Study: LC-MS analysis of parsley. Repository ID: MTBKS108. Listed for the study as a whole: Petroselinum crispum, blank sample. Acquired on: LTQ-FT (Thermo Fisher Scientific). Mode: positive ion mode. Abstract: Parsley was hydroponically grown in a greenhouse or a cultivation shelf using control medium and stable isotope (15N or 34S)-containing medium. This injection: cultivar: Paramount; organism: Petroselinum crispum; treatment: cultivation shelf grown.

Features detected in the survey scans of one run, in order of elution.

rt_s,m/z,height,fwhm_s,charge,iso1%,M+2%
860,927.2210,5.9e4,22,-,-,-
860,601.0674,5.0e4,18,-,-,-
864,206.1023,2.8e4,15,-,-,-
867,531.0613,4.2e4,23,-,-,-
867,244.0576,3.9e4,23,-,-,-
867,188.0915,2.6e4,24,-,-,-
871,397.0413,5.7e4,21,-,-,-
871,687.1709,3.6e4,28,-,-,-
874,305.0638,2.5e4,13,-,-,-
874,1105.7541,2.3e4,21,-,-,-
874,730.2954,2.2e4,21,-,-,-
877,455.1521,1.5e5,18,-,-,-
877,723.1944,1.4e5,28,-,-,-
877,751.2247,9.5e4,37,-,-,-
877,605.1350,9.0e4,18,-,-,-
877,511.1611,6.0e4,14,-,-,-
877,702.2648,5.0e4,38,-,-,-
877,407.1350,3.5e4,29,-,-,-
877,365.1052,2.8e4,36,-,-,-
877,847.0660,2.7e4,24,-,-,-
877,249.0550,2.5e4,17,-,-,-
881,548.2031,2.2e5,14,2,52,-
881,444.1559,1.3e5,21,2,46,-
881,579.2487,9.7e4,87,-,-,-
881,340.1086,8.8e4,17,-,-,-
881,436.1703,3.9e4,11,-,-,-
881,425.0881,2.7e4,11,-,-,-
883,915.2217,4.6e4,19,-,-,-
883,231.0834,3.0e4,18,-,-,-
883,241.1544,2.9e4,42,-,-,-
883,423.2044,2.6e4,21,-,-,-
885,601.1371,1.6e5,53,1,24,-
885,701.1525,9.6e4,51,-,-,-
885,541.1745,6.2e4,19,-,-,-
885,765.1337,5.9e4,44,-,-,-
885,725.1428,5.1e4,61,-,-,-
885,343.1591,3.4e4,15,-,-,-
885,633.1863,3.4e4,35,-,-,-
888,388.1812,9.9e4,114,-,-,-
888,680.2252,4.7e4,56,-,-,-
